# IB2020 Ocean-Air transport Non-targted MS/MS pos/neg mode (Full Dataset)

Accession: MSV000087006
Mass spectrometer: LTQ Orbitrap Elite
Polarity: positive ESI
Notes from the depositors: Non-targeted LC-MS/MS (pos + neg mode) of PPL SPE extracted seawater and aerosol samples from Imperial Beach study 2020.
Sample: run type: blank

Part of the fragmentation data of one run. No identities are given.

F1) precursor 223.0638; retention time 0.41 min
peak_mz = 86.9187 | height = 0.350,
peak_mz = 109.0704 | height = 0.286,
peak_mz = 119.8818 | height = 0.339,
peak_mz = 168.0834 | height = 0.302,
peak_mz = 184.1552 | height = 0.291,
peak_mz = 223.0644 | height = 1.000

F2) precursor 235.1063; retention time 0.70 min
peak_mz = 111.0532 | height = 0.166,
peak_mz = 151.0387 | height = 0.494,
peak_mz = 211.8993 | height = 0.014,
peak_mz = 229.9277 | height = 0.023,
peak_mz = 235.1058 | height = 1.000

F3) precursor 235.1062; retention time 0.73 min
peak_mz = 111.0533 | height = 0.189,
peak_mz = 113.9633 | height = 0.039,
peak_mz = 131.9740 | height = 0.061,
peak_mz = 151.0388 | height = 0.464,
peak_mz = 229.9264 | height = 0.027,
peak_mz = 235.1059 | height = 1.000

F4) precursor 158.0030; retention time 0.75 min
peak_mz = 97.0071 | height = 0.195,
peak_mz = 102.0917 | height = 0.025,
peak_mz = 106.9915 | height = 0.199,
peak_mz = 125.0021 | height = 1.000,
peak_mz = 130.0074 | height = 0.029,
peak_mz = 143.0130 | height = 0.034,
peak_mz = 148.0184 | height = 0.048,
peak_mz = 148.9608 | height = 0.021,
peak_mz = 158.0024 | height = 0.078

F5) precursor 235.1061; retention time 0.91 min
peak_mz = 111.0532 | height = 0.156,
peak_mz = 113.9636 | height = 0.015,
peak_mz = 131.9741 | height = 0.040,
peak_mz = 151.0386 | height = 0.476,
peak_mz = 179.1072 | height = 0.012,
peak_mz = 207.0537 | height = 0.026,
peak_mz = 229.9279 | height = 0.012,
peak_mz = 235.1056 | height = 1.000

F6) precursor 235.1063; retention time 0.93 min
peak_mz = 111.0533 | height = 0.160,
peak_mz = 113.9633 | height = 0.027,
peak_mz = 131.9739 | height = 0.038,
peak_mz = 151.0387 | height = 0.451,
peak_mz = 163.0278 | height = 0.010,
peak_mz = 207.0533 | height = 0.057,
peak_mz = 211.9297 | height = 0.010,
peak_mz = 225.0643 | height = 0.010,
peak_mz = 229.9268 | height = 0.019,
peak_mz = 235.1056 | height = 1.000

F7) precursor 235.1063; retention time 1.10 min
peak_mz = 111.0532 | height = 0.182,
peak_mz = 113.9637 | height = 0.027,
peak_mz = 131.9738 | height = 0.030,
peak_mz = 151.0387 | height = 0.513,
peak_mz = 229.9264 | height = 0.013,
peak_mz = 235.1056 | height = 1.000

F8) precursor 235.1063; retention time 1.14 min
peak_mz = 111.0533 | height = 0.183,
peak_mz = 113.9638 | height = 0.025,
peak_mz = 131.9744 | height = 0.036,
peak_mz = 151.0388 | height = 0.466,
peak_mz = 207.0544 | height = 0.012,
peak_mz = 229.9289 | height = 0.017,
peak_mz = 235.1058 | height = 1.000

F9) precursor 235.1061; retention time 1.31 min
peak_mz = 111.0533 | height = 0.154,
peak_mz = 113.9630 | height = 0.016,
peak_mz = 131.9739 | height = 0.023,
peak_mz = 151.0387 | height = 0.453,
peak_mz = 211.9264 | height = 0.012,
peak_mz = 229.9273 | height = 0.017,
peak_mz = 235.1057 | height = 1.000

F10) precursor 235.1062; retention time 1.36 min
peak_mz = 111.0532 | height = 0.151,
peak_mz = 113.9636 | height = 0.013,
peak_mz = 131.9747 | height = 0.019,
peak_mz = 151.0387 | height = 0.450,
peak_mz = 207.0552 | height = 0.011,
peak_mz = 211.9284 | height = 0.010,
peak_mz = 229.9280 | height = 0.018,
peak_mz = 235.1057 | height = 1.000

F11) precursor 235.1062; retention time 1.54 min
peak_mz = 111.0533 | height = 0.171,
peak_mz = 131.9738 | height = 0.019,
peak_mz = 151.0386 | height = 0.426,
peak_mz = 207.0526 | height = 0.010,
peak_mz = 229.9276 | height = 0.018,
peak_mz = 235.1057 | height = 1.000

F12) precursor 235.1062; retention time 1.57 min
peak_mz = 111.0533 | height = 0.174,
peak_mz = 113.9635 | height = 0.014,
peak_mz = 131.9744 | height = 0.022,
peak_mz = 151.0388 | height = 0.493,
peak_mz = 207.0536 | height = 0.014,
peak_mz = 229.9273 | height = 0.012,
peak_mz = 235.1059 | height = 1.000

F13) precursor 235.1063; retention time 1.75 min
peak_mz = 111.0533 | height = 0.158,
peak_mz = 131.9745 | height = 0.021,
peak_mz = 151.0387 | height = 0.477,
peak_mz = 207.0314 | height = 0.012,
peak_mz = 207.0544 | height = 0.012,
peak_mz = 229.9279 | height = 0.017,
peak_mz = 235.1057 | height = 1.000

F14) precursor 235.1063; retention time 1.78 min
peak_mz = 111.0531 | height = 0.182,
peak_mz = 113.9639 | height = 0.010,
peak_mz = 131.9741 | height = 0.017,
peak_mz = 151.0386 | height = 0.499,
peak_mz = 229.9277 | height = 0.017,
peak_mz = 235.1055 | height = 1.000

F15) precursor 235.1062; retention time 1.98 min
peak_mz = 111.0533 | height = 0.165,
peak_mz = 113.9639 | height = 0.013,
peak_mz = 131.9740 | height = 0.012,
peak_mz = 151.0387 | height = 0.466,
peak_mz = 229.9268 | height = 0.017,
peak_mz = 235.1057 | height = 1.000

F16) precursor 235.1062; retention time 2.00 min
peak_mz = 111.0532 | height = 0.163,
peak_mz = 131.9735 | height = 0.017,
peak_mz = 151.0386 | height = 0.435,
peak_mz = 229.9267 | height = 0.015,
peak_mz = 235.1057 | height = 1.000

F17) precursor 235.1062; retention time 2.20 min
peak_mz = 111.0533 | height = 0.155,
peak_mz = 131.9734 | height = 0.022,
peak_mz = 151.0386 | height = 0.495,
peak_mz = 229.9267 | height = 0.013,
peak_mz = 235.1055 | height = 1.000

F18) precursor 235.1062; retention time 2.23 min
peak_mz = 111.0532 | height = 0.170,
peak_mz = 113.9635 | height = 0.010,
peak_mz = 131.9744 | height = 0.013,
peak_mz = 151.0386 | height = 0.485,
peak_mz = 152.8477 | height = 0.010,
peak_mz = 207.0527 | height = 0.012,
peak_mz = 229.9268 | height = 0.017,
peak_mz = 235.1057 | height = 1.000

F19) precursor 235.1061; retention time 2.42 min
peak_mz = 111.0532 | height = 0.167,
peak_mz = 131.9734 | height = 0.015,
peak_mz = 151.0386 | height = 0.483,
peak_mz = 207.0524 | height = 0.013,
peak_mz = 229.9274 | height = 0.018,
peak_mz = 235.1055 | height = 1.000

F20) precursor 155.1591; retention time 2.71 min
peak_mz = 91.0539 | height = 0.151,
peak_mz = 92.0602 | height = 0.271,
peak_mz = 121.0978 | height = 0.723,
peak_mz = 155.1589 | height = 1.000

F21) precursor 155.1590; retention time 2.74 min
peak_mz = 91.0540 | height = 0.150,
peak_mz = 92.0602 | height = 0.273,
peak_mz = 93.0664 | height = 0.016,
peak_mz = 121.0979 | height = 0.728,
peak_mz = 155.1589 | height = 1.000

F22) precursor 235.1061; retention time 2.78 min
peak_mz = 111.0531 | height = 0.161,
peak_mz = 113.9630 | height = 0.012,
peak_mz = 151.0385 | height = 0.458,
peak_mz = 154.1505 | height = 0.013,
peak_mz = 207.0537 | height = 0.011,
peak_mz = 229.9260 | height = 0.014,
peak_mz = 235.1054 | height = 1.000

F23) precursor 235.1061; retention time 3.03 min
peak_mz = 86.0961 | height = 0.020,
peak_mz = 111.0533 | height = 0.180,
peak_mz = 131.9739 | height = 0.016,
peak_mz = 151.0387 | height = 0.456,
peak_mz = 229.9280 | height = 0.017,
peak_mz = 235.1058 | height = 1.000

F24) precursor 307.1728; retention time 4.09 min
peak_mz = 185.1362 | height = 1.000,
peak_mz = 186.1395 | height = 0.077,
peak_mz = 307.1728 | height = 0.780

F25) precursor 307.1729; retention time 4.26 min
peak_mz = 185.1361 | height = 1.000,
peak_mz = 186.1395 | height = 0.064,
peak_mz = 307.1726 | height = 0.881

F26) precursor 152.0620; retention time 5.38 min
peak_mz = 103.0540 | height = 0.013,
peak_mz = 104.0573 | height = 0.007,
peak_mz = 127.0550 | height = 0.007,
peak_mz = 128.0575 | height = 0.007,
peak_mz = 145.0647 | height = 0.019,
peak_mz = 146.0680 | height = 0.019,
peak_mz = 152.0618 | height = 1.000

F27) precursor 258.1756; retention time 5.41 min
peak_mz = 119.0142 | height = 0.028,
peak_mz = 145.0907 | height = 0.028,
peak_mz = 152.0509 | height = 0.043,
peak_mz = 156.1115 | height = 0.028,
peak_mz = 167.0855 | height = 0.338,
peak_mz = 168.0886 | height = 0.682,
peak_mz = 169.0920 | height = 1.000,
peak_mz = 192.0196 | height = 0.031,
peak_mz = 196.1991 | height = 0.029,
peak_mz = 239.2718 | height = 0.033

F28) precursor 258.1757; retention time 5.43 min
peak_mz = 129.0542 | height = 0.038,
peak_mz = 133.1694 | height = 0.021,
peak_mz = 155.8967 | height = 0.020,
peak_mz = 167.0851 | height = 0.365,
peak_mz = 168.0887 | height = 0.766,
peak_mz = 169.0919 | height = 1.000,
peak_mz = 203.0222 | height = 0.042,
peak_mz = 203.0561 | height = 0.042,
peak_mz = 207.8497 | height = 0.020,
peak_mz = 221.0333 | height = 0.062

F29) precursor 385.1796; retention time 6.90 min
peak_mz = 121.0622 | height = 0.175,
peak_mz = 123.0412 | height = 0.375,
peak_mz = 137.0570 | height = 0.936,
peak_mz = 138.0647 | height = 0.118,
peak_mz = 181.0836 | height = 0.094,
peak_mz = 183.0626 | height = 0.354,
peak_mz = 197.0778 | height = 0.245,
peak_mz = 255.1197 | height = 1.000,
peak_mz = 311.1448 | height = 0.234,
peak_mz = 385.1794 | height = 0.360

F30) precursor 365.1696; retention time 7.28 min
peak_mz = 146.9817 | height = 0.236,
peak_mz = 164.9932 | height = 0.066,
peak_mz = 193.0834 | height = 0.039,
peak_mz = 203.0445 | height = 0.033,
peak_mz = 247.0706 | height = 0.223,
peak_mz = 265.0810 | height = 0.530,
peak_mz = 305.1715 | height = 0.036,
peak_mz = 307.1511 | height = 0.031,
peak_mz = 321.1442 | height = 0.083,
peak_mz = 365.1665 | height = 1.000

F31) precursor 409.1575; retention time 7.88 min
peak_mz = 123.0414 | height = 0.086,
peak_mz = 177.0892 | height = 0.099,
peak_mz = 193.0825 | height = 0.186,
peak_mz = 195.0995 | height = 0.071,
peak_mz = 235.1317 | height = 0.091,
peak_mz = 237.1089 | height = 0.074,
peak_mz = 335.1799 | height = 0.081,
peak_mz = 349.1981 | height = 0.057,
peak_mz = 351.1798 | height = 0.055,
peak_mz = 409.1617 | height = 1.000

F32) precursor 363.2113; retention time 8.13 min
peak_mz = 144.9350 | height = 0.025,
peak_mz = 182.8386 | height = 0.024,
peak_mz = 202.1685 | height = 0.023,
peak_mz = 223.0139 | height = 0.022,
peak_mz = 275.1973 | height = 0.422,
peak_mz = 301.2127 | height = 0.107,
peak_mz = 305.2082 | height = 0.095,
peak_mz = 317.2067 | height = 0.025,
peak_mz = 345.2034 | height = 0.235,
peak_mz = 363.2135 | height = 1.000

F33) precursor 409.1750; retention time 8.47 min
peak_mz = 90.0046 | height = 0.041,
peak_mz = 111.0690 | height = 0.039,
peak_mz = 123.0411 | height = 0.059,
peak_mz = 181.0828 | height = 0.078,
peak_mz = 193.0830 | height = 0.091,
peak_mz = 197.0767 | height = 0.066,
peak_mz = 295.1523 | height = 0.045,
peak_mz = 351.1741 | height = 0.070,
peak_mz = 366.2505 | height = 0.041,
peak_mz = 409.1728 | height = 1.000

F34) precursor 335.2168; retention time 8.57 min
peak_mz = 111.0068 | height = 0.022,
peak_mz = 245.0639 | height = 0.016,
peak_mz = 247.2030 | height = 0.444,
peak_mz = 273.2186 | height = 0.150,
peak_mz = 275.0739 | height = 0.013,
peak_mz = 277.1422 | height = 0.014,
peak_mz = 289.2143 | height = 0.041,
peak_mz = 305.0842 | height = 0.021,
peak_mz = 317.2084 | height = 0.474,
peak_mz = 335.2186 | height = 1.000

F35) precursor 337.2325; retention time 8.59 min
peak_mz = 79.8924 | height = 0.014,
peak_mz = 98.0486 | height = 0.016,
peak_mz = 127.0364 | height = 0.015,
peak_mz = 134.9173 | height = 0.014,
peak_mz = 141.9252 | height = 0.014,
peak_mz = 143.8872 | height = 0.015,
peak_mz = 218.9008 | height = 0.017,
peak_mz = 241.2879 | height = 0.015,
peak_mz = 319.2249 | height = 0.022,
peak_mz = 337.2342 | height = 1.000

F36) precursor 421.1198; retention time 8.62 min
peak_mz = 139.1596 | height = 0.058,
peak_mz = 276.9012 | height = 0.107,
peak_mz = 355.0618 | height = 0.092,
peak_mz = 359.2517 | height = 0.067,
peak_mz = 361.1956 | height = 0.117,
peak_mz = 363.2484 | height = 0.100,
peak_mz = 375.0893 | height = 0.237,
peak_mz = 393.1015 | height = 1.000,
peak_mz = 398.1073 | height = 0.634,
peak_mz = 416.1160 | height = 0.460

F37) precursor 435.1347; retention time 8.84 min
peak_mz = 351.0709 | height = 0.062,
peak_mz = 353.0888 | height = 0.031,
peak_mz = 369.0801 | height = 0.151,
peak_mz = 371.0979 | height = 0.043,
peak_mz = 389.1072 | height = 0.268,
peak_mz = 394.1105 | height = 0.084,
peak_mz = 407.1180 | height = 1.000,
peak_mz = 412.1234 | height = 0.910,
peak_mz = 430.1338 | height = 0.711,
peak_mz = 435.1397 | height = 0.102

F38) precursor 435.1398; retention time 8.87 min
peak_mz = 333.2030 | height = 0.038,
peak_mz = 351.0692 | height = 0.087,
peak_mz = 361.2342 | height = 0.057,
peak_mz = 369.0821 | height = 0.156,
peak_mz = 375.2481 | height = 0.048,
peak_mz = 389.1065 | height = 0.295,
peak_mz = 394.1103 | height = 0.094,
peak_mz = 407.1178 | height = 1.000,
peak_mz = 412.1231 | height = 0.814,
peak_mz = 430.1342 | height = 0.712

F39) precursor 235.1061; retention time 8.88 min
peak_mz = 111.0535 | height = 0.218,
peak_mz = 151.0390 | height = 0.559,
peak_mz = 152.0423 | height = 0.026,
peak_mz = 235.1060 | height = 1.000

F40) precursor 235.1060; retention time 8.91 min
peak_mz = 111.0534 | height = 0.160,
peak_mz = 151.0389 | height = 0.449,
peak_mz = 235.1059 | height = 1.000

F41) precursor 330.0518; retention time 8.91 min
peak_mz = 289.0238 | height = 0.036,
peak_mz = 307.0354 | height = 0.668,
peak_mz = 325.0460 | height = 1.000,
peak_mz = 330.0513 | height = 0.144

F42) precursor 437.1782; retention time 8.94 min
peak_mz = 205.0515 | height = 0.071,
peak_mz = 247.0989 | height = 0.118,
peak_mz = 311.1516 | height = 0.062,
peak_mz = 334.1667 | height = 0.388,
peak_mz = 352.1770 | height = 0.062,
peak_mz = 391.1061 | height = 0.055,
peak_mz = 396.1107 | height = 0.079,
peak_mz = 409.1169 | height = 0.191,
peak_mz = 414.1228 | height = 0.539,
peak_mz = 432.1338 | height = 1.000

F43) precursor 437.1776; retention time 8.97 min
peak_mz = 219.0681 | height = 0.069,
peak_mz = 232.0756 | height = 0.129,
peak_mz = 233.0831 | height = 0.267,
peak_mz = 246.0909 | height = 0.116,
peak_mz = 334.1671 | height = 0.229,
peak_mz = 391.1088 | height = 0.055,
peak_mz = 396.1123 | height = 0.062,
peak_mz = 409.1178 | height = 0.289,
peak_mz = 414.1230 | height = 0.497,
peak_mz = 432.1339 | height = 1.000

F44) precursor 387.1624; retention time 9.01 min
peak_mz = 107.9202 | height = 0.803,
peak_mz = 200.8218 | height = 0.795,
peak_mz = 248.7348 | height = 1.000,
peak_mz = 297.8330 | height = 0.945

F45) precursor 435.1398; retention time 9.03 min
peak_mz = 351.0703 | height = 0.029,
peak_mz = 353.0842 | height = 0.023,
peak_mz = 369.0809 | height = 0.111,
peak_mz = 371.0960 | height = 0.021,
peak_mz = 389.1072 | height = 0.226,
peak_mz = 394.1114 | height = 0.057,
peak_mz = 407.1180 | height = 1.000,
peak_mz = 412.1232 | height = 0.576,
peak_mz = 430.1341 | height = 0.411,
peak_mz = 435.1391 | height = 0.058

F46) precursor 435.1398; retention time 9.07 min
peak_mz = 353.0838 | height = 0.028,
peak_mz = 369.0813 | height = 0.141,
peak_mz = 371.0957 | height = 0.021,
peak_mz = 387.0913 | height = 0.025,
peak_mz = 389.1072 | height = 0.284,
peak_mz = 394.1110 | height = 0.027,
peak_mz = 407.1181 | height = 1.000,
peak_mz = 412.1234 | height = 0.255,
peak_mz = 430.1343 | height = 0.187,
peak_mz = 435.1398 | height = 0.027

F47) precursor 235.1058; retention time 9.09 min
peak_mz = 111.0533 | height = 0.164,
peak_mz = 151.0387 | height = 0.440,
peak_mz = 235.1056 | height = 1.000

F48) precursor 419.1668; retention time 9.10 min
peak_mz = 118.9877 | height = 0.237,
peak_mz = 138.0082 | height = 0.237,
peak_mz = 270.8860 | height = 0.266,
peak_mz = 309.6642 | height = 0.258,
peak_mz = 331.9865 | height = 0.238,
peak_mz = 357.2758 | height = 0.290,
peak_mz = 361.2324 | height = 1.000,
peak_mz = 363.8930 | height = 0.282,
peak_mz = 391.1460 | height = 0.792,
peak_mz = 395.1167 | height = 0.264

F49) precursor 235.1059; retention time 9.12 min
peak_mz = 111.0533 | height = 0.154,
peak_mz = 151.0388 | height = 0.453,
peak_mz = 235.1058 | height = 1.000

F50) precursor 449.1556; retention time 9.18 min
peak_mz = 299.0034 | height = 0.135,
peak_mz = 313.0201 | height = 0.099,
peak_mz = 327.0336 | height = 0.104,
peak_mz = 383.0974 | height = 0.202,
peak_mz = 403.1242 | height = 0.240,
peak_mz = 408.1259 | height = 0.202,
peak_mz = 421.1330 | height = 0.641,
peak_mz = 426.1385 | height = 1.000,
peak_mz = 444.1493 | height = 0.927,
peak_mz = 449.1533 | height = 0.117

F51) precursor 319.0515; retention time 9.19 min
peak_mz = 78.9152 | height = 0.010,
peak_mz = 92.0433 | height = 0.010,
peak_mz = 177.9012 | height = 0.011,
peak_mz = 206.1376 | height = 0.010,
peak_mz = 220.1271 | height = 0.011,
peak_mz = 273.9080 | height = 0.010,
peak_mz = 319.0510 | height = 1.000

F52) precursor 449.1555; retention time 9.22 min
peak_mz = 146.9820 | height = 0.037,
peak_mz = 335.1219 | height = 0.111,
peak_mz = 365.0885 | height = 0.047,
peak_mz = 383.0971 | height = 0.139,
peak_mz = 403.1225 | height = 0.241,
peak_mz = 408.1249 | height = 0.083,
peak_mz = 421.1334 | height = 1.000,
peak_mz = 426.1388 | height = 0.851,
peak_mz = 444.1496 | height = 0.769,
peak_mz = 449.1542 | height = 0.102

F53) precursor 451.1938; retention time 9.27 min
peak_mz = 193.0841 | height = 0.104,
peak_mz = 232.0763 | height = 0.131,
peak_mz = 233.0830 | height = 0.074,
peak_mz = 246.0898 | height = 0.156,
peak_mz = 247.0997 | height = 0.073,
peak_mz = 327.0552 | height = 0.082,
peak_mz = 348.1813 | height = 0.198,
peak_mz = 423.1354 | height = 0.302,
peak_mz = 428.1401 | height = 0.331,
peak_mz = 446.1500 | height = 1.000

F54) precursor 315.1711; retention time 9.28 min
peak_mz = 114.9613 | height = 0.043,
peak_mz = 153.1025 | height = 0.042,
peak_mz = 154.1086 | height = 0.503,
peak_mz = 155.1123 | height = 0.038,
peak_mz = 170.0857 | height = 0.939,
peak_mz = 171.0894 | height = 0.068,
peak_mz = 181.0867 | height = 0.025,
peak_mz = 186.1650 | height = 0.044,
peak_mz = 315.1712 | height = 1.000

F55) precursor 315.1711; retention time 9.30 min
peak_mz = 114.9613 | height = 0.040,
peak_mz = 153.1024 | height = 0.039,
peak_mz = 154.1086 | height = 0.459,
peak_mz = 155.1122 | height = 0.035,
peak_mz = 170.0857 | height = 0.854,
peak_mz = 171.0892 | height = 0.067,
peak_mz = 181.0867 | height = 0.023,
peak_mz = 186.1650 | height = 0.040,
peak_mz = 315.1710 | height = 1.000

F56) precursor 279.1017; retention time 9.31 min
peak_mz = 95.0854 | height = 0.037,
peak_mz = 137.0958 | height = 0.040,
peak_mz = 167.0847 | height = 0.103,
peak_mz = 179.0866 | height = 0.027,
peak_mz = 195.0804 | height = 0.195,
peak_mz = 221.1150 | height = 0.042,
peak_mz = 223.0748 | height = 1.000,
peak_mz = 233.0598 | height = 0.108,
peak_mz = 251.0696 | height = 0.292,
peak_mz = 261.2223 | height = 0.057

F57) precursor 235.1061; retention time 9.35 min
peak_mz = 111.0534 | height = 0.166,
peak_mz = 151.0388 | height = 0.466,
peak_mz = 179.1065 | height = 0.039,
peak_mz = 235.1059 | height = 1.000

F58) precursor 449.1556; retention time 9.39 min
peak_mz = 365.0866 | height = 0.039,
peak_mz = 383.0972 | height = 0.115,
peak_mz = 385.1113 | height = 0.029,
peak_mz = 403.1229 | height = 0.268,
peak_mz = 408.1266 | height = 0.123,
peak_mz = 421.1341 | height = 0.915,
peak_mz = 426.1393 | height = 1.000,
peak_mz = 444.1500 | height = 0.790,
peak_mz = 449.1549 | height = 0.128

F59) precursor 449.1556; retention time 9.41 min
peak_mz = 365.0869 | height = 0.031,
peak_mz = 383.0970 | height = 0.090,
peak_mz = 385.1106 | height = 0.022,
peak_mz = 403.1228 | height = 0.204,
peak_mz = 408.1270 | height = 0.119,
peak_mz = 421.1340 | height = 0.848,
peak_mz = 426.1391 | height = 1.000,
peak_mz = 444.1499 | height = 0.779,
peak_mz = 449.1552 | height = 0.134

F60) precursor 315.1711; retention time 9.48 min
peak_mz = 114.9610 | height = 0.029,
peak_mz = 153.1020 | height = 0.029,
peak_mz = 154.1083 | height = 0.335,
peak_mz = 170.0854 | height = 0.603,
peak_mz = 181.0866 | height = 0.017,
peak_mz = 186.1645 | height = 0.030,
peak_mz = 283.1141 | height = 0.016,
peak_mz = 297.3341 | height = 0.097,
peak_mz = 315.1707 | height = 1.000
